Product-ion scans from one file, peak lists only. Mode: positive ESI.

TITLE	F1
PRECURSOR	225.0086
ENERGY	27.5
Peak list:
'101.009': 8.0
'119.019': 54.7
'137.029': 24.1
'142.035': 4.7
'177.009': 100.0
'178.010': 7.6
'201.008': 5.5
'217.040': 9.3
'219.020': 79.1
'220.021': 12.9
END

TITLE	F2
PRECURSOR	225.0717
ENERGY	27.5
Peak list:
'101.009': 9.1
'119.019': 60.0
'137.029': 22.1
'142.035': 5.7
'158.999': 4.2
'177.009': 100.0
'178.010': 10.5
'201.008': 6.0
'217.041': 9.9
'219.020': 87.5
'220.021': 15.7
END

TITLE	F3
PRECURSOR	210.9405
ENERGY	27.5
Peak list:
'73.029': 29.5
'94.930': 39.8
'98.976': 23.4
'142.034': 29.5
'160.045': 22.3
'183.061': 19.8
'210.940': 100.0
END

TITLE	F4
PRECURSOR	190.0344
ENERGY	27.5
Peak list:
'56.966': 6.9
'98.976': 4.7
'116.986': 7.5
'119.019': 5.9
'134.997': 10.0
'149.012': 4.7
'157.035': 8.7
'167.019': 6.5
'185.029': 100.0
'186.031': 4.6
END

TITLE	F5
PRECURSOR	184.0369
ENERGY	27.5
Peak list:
'50.962': 16.1
'57.034': 17.0
'73.029': 29.7
'119.019': 100.0
'131.019': 23.8
'137.029': 21.4
'142.035': 15.8
END

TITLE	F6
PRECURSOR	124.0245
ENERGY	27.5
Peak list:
'101.009': 15.3
'119.019': 100.0
'120.020': 6.3
END

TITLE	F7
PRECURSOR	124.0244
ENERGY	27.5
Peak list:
'101.009': 18.8
'119.019': 100.0
'120.020': 5.2
END

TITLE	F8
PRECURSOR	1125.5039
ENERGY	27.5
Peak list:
'425.163': 6.5
'426.169': 5.2
'439.135': 9.1
'441.193': 23.1
'453.152': 11.2
'467.171': 18.7
'468.178': 10.2
'469.188': 8.9
'481.146': 9.5
'495.162': 6.4
'496.170': 13.3
'555.224': 22.3
'583.218': 67.9
'584.221': 8.8
'615.244': 5.9
'642.232': 6.2
'643.238': 100.0
'644.241': 12.2
END

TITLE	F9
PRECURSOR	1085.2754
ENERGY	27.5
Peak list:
'153.018': 6.4
'415.044': 7.5
'445.096': 7.1
'450.094': 5.5
'597.066': 5.6
'627.112': 4.0
'645.123': 100.0
'646.126': 6.5
END

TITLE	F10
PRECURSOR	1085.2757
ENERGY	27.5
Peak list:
'153.018': 8.1
'415.043': 9.3
'445.096': 8.3
'450.094': 6.4
'627.112': 5.2
'645.123': 100.0
'646.126': 5.6
END

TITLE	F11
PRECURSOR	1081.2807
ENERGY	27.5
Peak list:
'247.075': 4.6
'278.057': 4.4
'279.065': 5.7
'293.080': 5.4
'308.067': 5.0
'320.067': 5.2
'321.038': 6.9
'321.075': 5.7
'323.054': 5.5
'336.062': 5.9
'338.078': 7.2
'345.096': 5.6
'351.086': 5.7
'353.101': 11.0
'363.086': 7.0
'364.057': 45.5
'379.081': 22.6
'381.097': 6.7
'397.091': 23.8
'425.086': 100.0
'426.089': 4.9
'443.097': 4.6
END

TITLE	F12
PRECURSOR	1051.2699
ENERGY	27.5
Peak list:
'179.034': 6.1
'235.075': 5.9
'263.070': 18.7
'277.085': 7.3
'278.057': 14.2
'291.064': 6.1
'305.080': 6.1
'306.052': 10.8
'309.075': 9.4
'318.052': 7.7
'321.075': 17.9
'323.091': 23.5
'333.075': 11.4
'334.047': 17.0
'345.096': 7.3
'349.070': 59.6
'351.086': 8.2
'352.057': 8.5
'367.081': 43.0
'377.065': 11.5
'395.076': 100.0
'413.086': 6.5
END

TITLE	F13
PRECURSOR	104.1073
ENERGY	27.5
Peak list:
'58.066': 4.9
'60.082': 48.3
'104.107': 100.0
END

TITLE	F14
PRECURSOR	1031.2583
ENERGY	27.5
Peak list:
'178.062': 5.2
'315.050': 4.1
'344.088': 6.5
'345.096': 6.3
'639.112': 6.4
'687.169': 100.0
'688.173': 9.8
END

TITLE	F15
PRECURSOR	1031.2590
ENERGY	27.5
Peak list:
'178.062': 5.3
'205.049': 4.0
'315.050': 4.2
'344.089': 6.5
'345.096': 5.3
'639.112': 6.4
'687.169': 100.0
'688.173': 6.9
END

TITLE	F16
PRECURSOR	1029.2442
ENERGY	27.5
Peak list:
'177.055': 4.0
'178.062': 6.0
'191.070': 11.4
'255.028': 5.1
'287.054': 9.2
'315.049': 27.9
'330.073': 12.5
'345.096': 45.2
'419.083': 4.3
'420.043': 6.6
'435.070': 7.2
'450.094': 50.1
'477.082': 4.9
'655.109': 7.3
'657.159': 18.5
'669.159': 5.5
'685.154': 16.4
'686.160': 4.6
'687.170': 8.0
'997.216': 4.0
'1011.233': 26.5
'1029.243': 100.0
END

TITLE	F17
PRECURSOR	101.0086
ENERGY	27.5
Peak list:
'55.055': 7.5
'56.050': 47.8
'56.965': 16.5
'58.998': 5.7
'59.061': 100.0
'60.045': 35.1
'60.958': 16.2
'60.996': 5.4
'72.069': 4.8
'74.061': 6.0
'77.008': 5.1
'79.018': 8.7
'82.015': 8.4
'83.015': 15.3
'83.061': 13.2
'84.012': 9.0
'84.045': 11.4
'101.009': 64.6
END
